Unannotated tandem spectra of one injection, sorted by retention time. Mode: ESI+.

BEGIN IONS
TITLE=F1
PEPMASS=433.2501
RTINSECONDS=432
114.089 14
158.078 16
160.092 19
182.050 38
195.058 100
209.073 13
214.037 14
251.120 23
305.130 13
306.175 45
338.165 12
345.159 17
361.192 60
433.256 14
END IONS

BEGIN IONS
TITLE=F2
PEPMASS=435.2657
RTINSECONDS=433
114.089 32
123.038 12
160.093 45
182.051 25
195.059 100
196.064 13
214.041 13
221.074 20
251.121 20
306.175 28
347.179 58
348.183 14
361.193 11
433.252 20
END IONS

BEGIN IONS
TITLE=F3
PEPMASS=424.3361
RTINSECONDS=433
81.065 2
86.058 7
87.046 2
95.084 3
104.069 33
105.073 2
121.100 3
146.078 100
147.081 5
308.258 2
END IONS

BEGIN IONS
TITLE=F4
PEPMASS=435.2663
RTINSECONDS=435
125.018 12
165.049 10
182.051 37
195.059 100
196.063 13
209.074 12
214.041 15
251.120 19
252.126 5
265.136 7
306.175 31
307.178 5
338.164 9
347.178 21
END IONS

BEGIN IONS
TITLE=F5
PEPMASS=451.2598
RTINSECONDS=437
86.056 8
128.069 9
132.062 100
133.067 6
174.071 82
175.073 6
182.050 6
195.057 11
319.182 10
321.161 11
363.169 13
391.240 10
417.258 7
451.259 18
END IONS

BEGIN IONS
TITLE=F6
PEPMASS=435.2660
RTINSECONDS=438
125.018 11
165.048 12
182.051 23
195.059 45
196.063 6
214.039 9
245.145 6
295.146 7
307.146 37
308.150 6
347.177 100
348.180 17
417.255 5
435.265 15
END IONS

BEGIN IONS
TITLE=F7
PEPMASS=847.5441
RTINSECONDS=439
182.051 12
195.058 5
214.040 5
266.144 11
295.146 9
307.146 100
308.150 16
309.152 2
347.177 9
417.255 14
418.260 6
435.266 96
436.270 23
437.273 4
END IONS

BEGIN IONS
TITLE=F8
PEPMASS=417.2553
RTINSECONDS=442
121.098 2
315.223 16
316.227 2
339.221 6
354.276 2
357.234 12
358.240 4
415.236 5
417.255 100
END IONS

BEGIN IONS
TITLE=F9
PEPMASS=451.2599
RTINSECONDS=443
118.046 7
121.099 6
128.103 33
146.115 9
174.109 72
175.111 11
195.061 7
331.219 11
363.170 8
391.240 79
392.244 25
393.253 13
449.284 6
451.260 100
END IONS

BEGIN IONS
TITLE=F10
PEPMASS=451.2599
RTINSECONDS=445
118.046 16
128.104 25
136.060 29
146.113 9
174.110 45
191.128 18
195.058 20
308.243 14
331.219 18
363.169 10
391.237 87
392.241 21
393.254 26
451.260 100
END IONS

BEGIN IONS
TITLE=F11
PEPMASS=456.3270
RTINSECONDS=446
95.084 1
136.058 92
137.059 7
191.124 1
309.248 1
453.269 1
456.327 100
END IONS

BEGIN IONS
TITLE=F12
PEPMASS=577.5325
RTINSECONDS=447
81.068 30
83.084 34
95.084 82
97.099 41
109.098 100
111.114 21
123.113 69
137.129 38
151.144 25
179.175 19
235.236 64
253.247 77
271.258 83
272.261 20
END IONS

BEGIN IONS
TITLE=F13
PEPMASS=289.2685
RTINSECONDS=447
67.054 13
69.069 5
79.054 4
81.068 35
82.071 5
83.084 7
93.068 11
95.084 100
96.086 6
97.098 11
109.099 38
110.103 4
111.112 4
123.113 14
END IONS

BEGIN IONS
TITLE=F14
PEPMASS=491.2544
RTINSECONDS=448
93.066 2
105.066 3
107.084 2
109.099 2
119.081 2
121.099 2
133.098 3
311.193 2
371.213 34
372.221 6
431.234 100
432.238 25
433.238 3
491.254 89
END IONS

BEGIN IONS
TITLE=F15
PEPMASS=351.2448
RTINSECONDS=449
79.053 5
81.069 8
98.973 34
99.975 5
109.096 6
116.982 17
120.972 4
134.995 7
163.103 4
351.245 100
END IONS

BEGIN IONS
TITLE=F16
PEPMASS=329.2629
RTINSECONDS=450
67.054 10
79.053 12
81.068 49
83.084 10
93.068 22
95.083 100
97.099 8
107.083 18
109.098 51
121.098 43
123.113 14
135.113 30
149.129 11
233.221 8
END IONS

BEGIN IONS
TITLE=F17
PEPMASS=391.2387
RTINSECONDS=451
67.053 2
79.052 1
81.069 1
93.067 3
95.047 3
95.083 4
109.098 3
121.098 1
135.110 3
219.012 1
249.216 2
331.218 12
332.224 2
391.239 100
END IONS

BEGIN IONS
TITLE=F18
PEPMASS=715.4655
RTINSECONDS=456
331.217 3
347.213 5
351.245 15
352.247 2
361.264 2
367.205 2
375.242 5
377.259 1
387.207 8
388.206 1
389.228 2
391.238 100
392.241 12
393.253 2
END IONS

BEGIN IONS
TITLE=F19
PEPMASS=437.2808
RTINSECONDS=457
122.030 11
125.016 9
139.033 9
165.046 18
182.050 58
195.058 100
209.072 10
214.040 27
307.143 25
375.249 12
377.258 10
379.278 8
435.264 23
437.282 22
END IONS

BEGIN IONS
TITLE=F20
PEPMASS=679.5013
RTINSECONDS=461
193.112 1
202.117 1
348.235 13
348.737 5
349.238 1
351.244 100
352.247 22
353.249 2
427.228 2
END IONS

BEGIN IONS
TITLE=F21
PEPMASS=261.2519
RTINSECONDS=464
67.053 10
79.052 36
81.068 47
91.052 15
93.067 63
94.071 8
95.083 65
107.082 42
109.098 33
121.098 100
123.113 12
135.113 62
149.129 23
261.252 29
END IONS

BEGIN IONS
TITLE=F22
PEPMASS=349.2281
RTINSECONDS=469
95.082 5
98.972 11
116.982 5
135.116 5
155.092 5
159.101 5
176.108 9
197.114 17
323.183 4
333.205 16
349.227 100
END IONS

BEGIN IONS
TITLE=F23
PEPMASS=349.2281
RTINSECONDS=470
98.973 11
116.983 5
125.017 3
155.104 5
176.110 4
188.108 3
197.115 4
206.118 3
267.223 6
305.172 3
323.182 9
324.189 3
333.204 10
349.228 100
END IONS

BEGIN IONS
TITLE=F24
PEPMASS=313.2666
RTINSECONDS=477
67.052 21
79.052 21
81.068 50
83.083 17
87.042 12
91.052 11
93.067 27
95.083 100
97.097 21
107.082 16
109.098 56
121.096 30
123.113 14
135.112 23
END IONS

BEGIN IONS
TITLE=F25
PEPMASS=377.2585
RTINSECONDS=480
81.068 3
95.081 3
98.972 3
122.057 4
131.081 3
134.993 3
136.070 4
154.083 4
342.272 6
344.283 4
361.285 4
362.297 27
363.300 3
377.259 100
END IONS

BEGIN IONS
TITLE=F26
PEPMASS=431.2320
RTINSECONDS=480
81.068 4
91.053 5
93.067 6
95.082 6
105.066 6
107.082 5
121.099 7
131.078 6
133.094 5
311.284 13
371.211 56
372.213 13
431.232 100
END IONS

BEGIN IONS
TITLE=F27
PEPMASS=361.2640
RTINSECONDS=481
98.973 11
107.082 2
116.983 6
121.095 2
154.083 1
168.112 2
177.121 2
178.120 2
189.115 3
198.121 13
199.125 3
200.118 2
336.222 1
361.264 100
END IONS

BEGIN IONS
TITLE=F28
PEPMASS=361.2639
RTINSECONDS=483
98.972 6
116.983 2
134.992 2
168.113 2
177.116 2
186.122 2
189.116 4
198.123 10
199.126 2
361.264 100
END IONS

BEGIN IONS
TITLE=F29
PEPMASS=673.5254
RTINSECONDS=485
236.128 6
295.256 4
332.240 16
332.743 5
335.247 84
336.251 18
341.232 4
345.196 3
345.247 6
353.255 4
361.263 100
362.267 26
363.277 18
364.280 4
END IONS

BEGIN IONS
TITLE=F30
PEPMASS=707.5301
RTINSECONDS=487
317.236 1
351.244 3
352.247 1
353.258 69
354.262 17
355.266 2
357.233 9
358.237 1
375.241 76
376.244 16
377.258 100
378.261 20
379.266 4
397.229 1
END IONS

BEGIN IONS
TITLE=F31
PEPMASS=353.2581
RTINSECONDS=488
83.083 7
93.070 8
95.083 17
98.972 12
107.081 11
109.094 7
119.084 5
121.096 12
133.098 9
135.114 10
149.127 5
353.259 100
END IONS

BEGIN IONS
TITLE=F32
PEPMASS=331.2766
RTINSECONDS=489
67.053 12
79.052 6
81.068 44
83.083 13
95.083 100
96.086 8
97.098 16
109.098 63
110.101 5
111.113 6
123.113 21
137.128 9
235.235 5
253.246 8
END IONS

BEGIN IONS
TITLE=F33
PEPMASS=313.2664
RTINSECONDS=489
67.053 13
69.069 5
79.052 4
81.068 50
83.083 13
93.067 5
95.083 100
96.086 7
97.098 14
109.097 50
110.101 5
111.114 4
123.113 16
137.128 6
END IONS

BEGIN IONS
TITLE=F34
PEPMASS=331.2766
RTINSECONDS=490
67.053 11
69.068 4
79.052 4
81.068 39
83.083 13
95.082 100
96.086 6
97.098 13
109.098 58
110.100 3
111.112 4
123.113 21
137.128 7
253.245 7
END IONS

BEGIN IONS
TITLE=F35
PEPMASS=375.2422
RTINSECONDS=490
113.056 11
131.081 8
145.097 6
157.092 5
375.243 100
END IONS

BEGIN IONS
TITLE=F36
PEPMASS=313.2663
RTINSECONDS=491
67.053 21
69.069 5
71.046 5
79.053 9
81.068 53
83.084 14
93.066 5
95.082 100
96.085 4
97.098 10
109.097 57
111.111 6
123.113 16
137.129 7
END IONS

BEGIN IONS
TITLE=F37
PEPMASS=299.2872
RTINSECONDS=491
67.053 11
69.068 3
79.052 8
81.068 47
83.083 13
93.066 6
95.082 100
96.086 10
97.097 14
109.098 54
110.102 3
111.113 6
123.113 16
137.128 7
END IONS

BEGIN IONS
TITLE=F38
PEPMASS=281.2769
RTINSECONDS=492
67.053 11
79.051 9
81.068 64
83.084 11
85.062 6
93.069 9
95.083 100
96.086 8
97.098 10
109.098 49
111.113 4
123.113 16
263.264 4
281.278 7
END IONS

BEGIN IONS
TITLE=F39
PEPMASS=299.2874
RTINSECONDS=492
67.053 12
69.069 5
79.052 7
81.068 42
83.083 14
93.067 6
95.083 100
96.086 6
97.098 15
109.097 45
110.101 3
111.113 4
123.113 14
137.127 6
END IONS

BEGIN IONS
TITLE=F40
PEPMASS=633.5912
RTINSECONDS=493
81.068 32
83.083 20
95.083 96
97.098 50
109.098 97
111.113 47
123.112 73
125.128 22
137.128 52
151.143 27
263.267 77
281.277 93
299.287 100
300.291 20
END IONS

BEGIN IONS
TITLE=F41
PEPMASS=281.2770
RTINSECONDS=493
67.053 16
69.069 5
79.052 7
81.067 43
83.084 12
85.098 5
93.066 7
95.083 100
96.086 7
97.100 13
109.097 41
111.114 4
121.097 4
123.110 9
END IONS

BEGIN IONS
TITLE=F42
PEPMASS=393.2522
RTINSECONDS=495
81.068 5
83.082 1
93.067 1
95.082 5
109.097 4
116.981 2
121.097 4
123.112 2
135.114 4
149.126 2
233.220 1
251.228 2
333.230 11
393.252 100
END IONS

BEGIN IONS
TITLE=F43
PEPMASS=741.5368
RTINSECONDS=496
81.068 4
95.082 8
109.097 6
121.097 5
123.113 4
135.113 5
137.128 4
233.220 9
251.230 7
293.240 8
311.250 14
375.242 100
376.245 14
393.253 36
END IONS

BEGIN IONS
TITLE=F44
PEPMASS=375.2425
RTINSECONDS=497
81.067 5
82.071 3
95.046 3
95.083 12
96.086 5
109.098 4
110.102 4
113.056 15
121.098 2
125.017 7
135.112 2
136.115 3
293.238 8
375.242 100
END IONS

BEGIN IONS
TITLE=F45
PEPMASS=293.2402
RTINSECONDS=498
67.054 6
79.051 5
81.067 9
91.052 4
93.066 8
95.046 46
95.083 24
96.049 3
107.083 5
109.097 9
113.056 100
114.059 8
121.095 5
293.239 5
END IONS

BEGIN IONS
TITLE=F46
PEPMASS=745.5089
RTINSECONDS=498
125.016 2
205.111 1
333.231 2
372.233 2
375.242 100
376.246 23
377.248 3
393.253 94
394.256 21
395.258 3
END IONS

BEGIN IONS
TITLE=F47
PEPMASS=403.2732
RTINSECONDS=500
121.061 3
135.111 3
401.260 36
403.273 100
END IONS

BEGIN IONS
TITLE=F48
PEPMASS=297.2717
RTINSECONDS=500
79.052 12
81.067 13
83.047 9
83.083 8
87.042 16
93.067 16
95.082 27
107.082 10
109.097 13
121.098 12
135.111 10
279.261 100
280.264 20
297.272 76
END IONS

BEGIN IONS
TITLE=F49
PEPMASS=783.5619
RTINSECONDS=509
125.017 1
184.067 2
391.240 1
401.258 100
402.262 37
403.265 6
405.289 50
406.293 10
END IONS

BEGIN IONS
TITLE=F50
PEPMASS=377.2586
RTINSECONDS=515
95.047 17
113.057 31
377.258 100
END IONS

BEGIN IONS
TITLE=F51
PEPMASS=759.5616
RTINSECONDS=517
379.274 28
380.277 6
403.274 100
404.277 25
405.280 3
END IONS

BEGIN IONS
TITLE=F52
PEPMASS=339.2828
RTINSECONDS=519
67.053 5
81.031 3
81.068 6
91.052 3
93.067 2
95.047 84
95.083 12
96.050 7
109.062 4
109.098 5
119.083 3
277.246 100
278.250 23
279.252 3
END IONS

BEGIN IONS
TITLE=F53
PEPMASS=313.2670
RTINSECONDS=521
67.053 8
69.069 4
79.053 5
81.068 43
83.083 14
93.067 7
95.083 100
96.086 5
97.098 11
109.098 40
111.112 5
123.114 17
137.129 5
253.246 8
END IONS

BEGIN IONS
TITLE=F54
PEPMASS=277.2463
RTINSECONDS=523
67.053 12
79.052 4
81.032 4
81.068 5
83.083 2
91.052 5
93.067 2
95.046 100
95.083 5
96.049 5
105.067 4
109.062 3
119.082 2
277.247 14
END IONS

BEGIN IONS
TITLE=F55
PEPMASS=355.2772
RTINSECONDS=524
67.053 2
95.046 49
95.082 3
96.050 3
109.061 2
109.098 2
113.056 100
114.059 6
121.097 2
133.097 2
277.246 38
278.249 6
295.256 23
296.259 3
END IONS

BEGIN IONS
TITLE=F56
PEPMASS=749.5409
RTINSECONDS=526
125.018 3
335.248 2
377.258 89
378.261 17
379.270 2
381.286 1
393.251 4
394.264 1
395.269 100
396.272 22
397.276 4
399.242 3
403.283 1
406.291 1
END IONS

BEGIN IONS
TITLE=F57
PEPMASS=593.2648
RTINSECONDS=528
431.175 1
460.216 2
461.224 3
473.226 1
488.244 1
505.216 1
532.238 1
533.246 14
534.247 7
564.230 2
565.271 1
590.240 1
591.251 13
593.266 100
END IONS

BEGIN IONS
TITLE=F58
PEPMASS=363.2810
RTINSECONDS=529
81.030 13
81.067 13
93.068 10
95.046 100
95.080 14
107.046 10
119.082 18
121.061 10
121.096 10
207.168 14
221.182 28
285.252 10
303.262 58
304.264 14
END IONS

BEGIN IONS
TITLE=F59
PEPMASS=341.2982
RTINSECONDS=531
67.054 11
69.068 5
79.053 5
81.068 41
83.083 13
93.067 5
95.083 100
96.086 7
97.098 13
109.098 59
111.113 8
123.113 20
137.128 10
281.276 6
END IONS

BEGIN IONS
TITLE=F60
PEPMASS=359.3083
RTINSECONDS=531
67.053 11
69.069 5
81.068 49
83.083 14
95.083 100
96.086 8
97.098 17
109.098 64
110.101 6
111.113 8
123.113 26
137.128 12
263.267 5
281.278 13
END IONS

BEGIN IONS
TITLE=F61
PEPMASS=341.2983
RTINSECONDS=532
67.054 11
69.069 3
79.054 3
81.068 46
83.083 15
95.083 100
96.086 5
97.098 14
109.098 51
110.102 4
111.113 4
123.113 16
137.129 8
281.276 4
END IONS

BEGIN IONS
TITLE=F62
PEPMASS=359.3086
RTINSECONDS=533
67.053 13
69.069 5
79.053 5
81.068 48
83.083 13
95.083 100
96.086 9
97.098 21
109.098 69
111.114 9
123.113 30
137.127 11
263.267 5
281.277 10
END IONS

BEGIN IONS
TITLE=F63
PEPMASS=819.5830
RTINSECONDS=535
184.065 1
361.262 2
375.243 4
403.276 5
404.276 5
407.307 2
421.284 100
422.288 22
423.290 3
435.264 60
436.266 31
437.267 7
438.269 1
461.267 2
END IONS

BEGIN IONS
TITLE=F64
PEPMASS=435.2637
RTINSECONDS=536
81.068 4
95.083 7
109.098 5
121.098 2
123.112 2
135.112 2
137.130 1
233.221 2
251.231 1
293.240 2
375.243 38
376.246 8
377.249 2
435.263 100
END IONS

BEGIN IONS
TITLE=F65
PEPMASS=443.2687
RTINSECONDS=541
93.067 17
95.083 9
119.085 10
121.101 20
133.098 11
135.110 17
147.114 15
163.142 10
175.143 11
191.174 8
383.246 24
387.273 15
441.385 16
443.270 100
END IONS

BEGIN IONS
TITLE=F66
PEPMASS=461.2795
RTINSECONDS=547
79.052 2
93.066 2
95.082 3
107.083 5
109.099 2
121.097 5
135.113 6
147.111 2
161.124 2
259.235 4
341.236 2
401.260 33
402.265 9
461.279 100
END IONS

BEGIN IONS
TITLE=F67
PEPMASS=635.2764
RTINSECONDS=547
473.188 2
475.206 2
487.203 1
529.216 2
547.261 7
548.262 5
575.256 38
576.262 16
577.259 3
589.234 2
603.249 2
607.284 10
608.281 4
635.276 100
END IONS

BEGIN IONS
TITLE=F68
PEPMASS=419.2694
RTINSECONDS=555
83.083 3
95.047 6
277.247 44
278.251 13
359.247 17
360.254 4
419.269 100
END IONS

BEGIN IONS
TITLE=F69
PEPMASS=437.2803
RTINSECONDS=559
81.068 3
83.084 2
95.083 4
97.099 2
109.098 8
111.114 1
123.114 5
137.127 1
193.192 1
235.238 1
295.259 3
377.259 38
378.263 7
437.279 100
END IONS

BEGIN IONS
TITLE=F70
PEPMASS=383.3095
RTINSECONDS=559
67.052 5
81.070 4
93.068 4
95.046 51
95.083 7
109.061 3
109.097 4
113.056 100
114.060 9
121.096 4
305.277 67
306.279 16
323.288 45
324.289 10
END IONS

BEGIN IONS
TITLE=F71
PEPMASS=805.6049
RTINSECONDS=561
125.018 2
363.281 1
403.274 9
404.279 2
405.291 88
406.294 21
407.295 4
423.300 100
424.304 26
425.307 4
END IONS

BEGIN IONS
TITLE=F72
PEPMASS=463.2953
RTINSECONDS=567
109.096 3
403.275 25
404.276 7
463.296 100
END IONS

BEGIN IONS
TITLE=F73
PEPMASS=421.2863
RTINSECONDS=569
107.081 5
279.263 72
280.267 11
361.263 13
362.270 5
421.285 100
END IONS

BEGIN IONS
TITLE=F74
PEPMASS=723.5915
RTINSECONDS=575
721.519 1
723.591 100
END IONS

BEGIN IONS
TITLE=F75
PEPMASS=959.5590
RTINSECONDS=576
335.253 1
336.254 1
339.285 1
351.246 1
615.484 1
681.334 6
682.341 2
683.348 1
797.507 1
959.559 100
END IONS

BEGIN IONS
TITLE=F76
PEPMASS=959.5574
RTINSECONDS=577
335.251 2
336.260 2
337.265 1
339.285 2
351.248 1
545.374 1
546.372 1
599.416 2
600.425 1
615.483 1
681.333 7
682.339 3
797.505 1
959.560 100
END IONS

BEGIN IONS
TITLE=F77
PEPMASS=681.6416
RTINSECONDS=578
100.110 10
117.136 1
364.351 17
365.356 5
381.379 100
382.381 25
383.380 3
399.394 1
645.621 82
646.625 39
647.630 8
663.630 7
664.632 3
681.639 2
END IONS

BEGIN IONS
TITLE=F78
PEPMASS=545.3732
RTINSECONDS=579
207.094 16
263.120 10
339.285 7
340.287 4
545.375 100
END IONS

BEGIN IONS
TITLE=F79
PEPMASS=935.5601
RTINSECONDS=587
261.218 1
311.252 1
313.265 1
335.255 1
657.336 4
658.334 1
681.340 2
682.351 1
773.508 1
935.558 100
END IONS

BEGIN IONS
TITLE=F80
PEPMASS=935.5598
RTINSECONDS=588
311.254 1
312.252 1
313.261 1
335.256 1
336.260 1
465.313 1
572.473 1
591.490 1
657.340 4
658.345 1
681.339 2
682.327 1
774.524 1
935.560 100
END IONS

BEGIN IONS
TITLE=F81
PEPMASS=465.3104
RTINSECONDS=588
95.083 4
109.097 2
323.290 2
405.291 37
406.295 9
465.312 100
END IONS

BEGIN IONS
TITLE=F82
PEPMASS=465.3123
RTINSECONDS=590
67.053 1
81.068 3
83.084 2
95.082 4
97.099 2
109.098 4
123.112 3
137.129 2
263.269 3
323.288 3
405.291 30
406.297 9
407.296 2
465.312 100
END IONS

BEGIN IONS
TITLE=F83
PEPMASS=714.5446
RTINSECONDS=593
233.222 4
245.222 4
250.249 11
262.248 100
263.251 19
272.253 6
280.258 12
504.473 6
516.471 23
517.476 8
518.485 5
534.482 18
535.486 7
696.534 7
END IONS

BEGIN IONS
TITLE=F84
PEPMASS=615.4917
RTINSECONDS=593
95.084 9
109.099 10
121.099 9
135.114 9
149.129 10
261.216 20
335.253 36
337.268 41
338.272 8
339.283 8
523.444 8
597.483 25
598.487 8
615.492 100
END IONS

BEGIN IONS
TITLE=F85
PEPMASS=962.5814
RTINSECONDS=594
353.263 1
681.336 6
682.342 2
683.352 6
684.355 3
800.528 1
962.580 100
END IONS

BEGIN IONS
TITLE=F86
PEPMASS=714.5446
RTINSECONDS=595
233.222 4
245.222 4
250.249 12
262.248 100
263.252 20
272.254 5
280.259 14
504.472 6
516.472 21
517.475 7
518.485 5
534.482 16
535.486 6
696.533 6
END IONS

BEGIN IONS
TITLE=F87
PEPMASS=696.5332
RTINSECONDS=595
233.223 3
250.248 11
251.251 3
262.248 100
263.251 18
272.253 4
280.259 11
504.473 3
516.472 21
517.475 7
518.487 10
519.492 4
534.483 6
696.535 7
END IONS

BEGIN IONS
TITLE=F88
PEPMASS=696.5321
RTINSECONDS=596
135.113 4
245.223 4
250.248 12
262.248 100
263.250 21
272.253 4
280.261 13
504.473 4
516.471 17
517.475 7
518.493 9
519.490 4
534.480 6
696.534 9
END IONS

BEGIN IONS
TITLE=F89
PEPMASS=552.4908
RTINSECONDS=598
250.247 14
262.248 100
263.251 22
272.250 5
280.257 18
281.262 5
282.274 10
283.279 6
296.254 23
299.300 8
550.620 98
END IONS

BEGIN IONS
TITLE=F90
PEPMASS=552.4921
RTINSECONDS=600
262.248 5
280.257 5
282.274 30
283.278 8
295.270 9
296.256 21
299.300 17
313.281 9
550.622 100
END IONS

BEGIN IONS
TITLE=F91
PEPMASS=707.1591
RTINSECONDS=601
223.060 7
225.059 4
285.005 6
299.056 5
300.056 4
301.052 6
355.065 8
356.063 7
357.064 13
358.061 5
359.022 5
361.020 6
704.551 7
707.161 100
END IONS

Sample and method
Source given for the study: food metagenome
Mass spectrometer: maXis
Study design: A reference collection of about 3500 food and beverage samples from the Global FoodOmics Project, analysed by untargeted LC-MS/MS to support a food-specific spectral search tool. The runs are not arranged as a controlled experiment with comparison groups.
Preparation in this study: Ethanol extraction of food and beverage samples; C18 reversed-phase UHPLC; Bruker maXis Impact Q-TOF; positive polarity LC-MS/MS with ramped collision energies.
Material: food and beverage
Method: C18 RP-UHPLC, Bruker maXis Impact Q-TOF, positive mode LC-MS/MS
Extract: ethanol
Data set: Global Foodomics dataset 3500
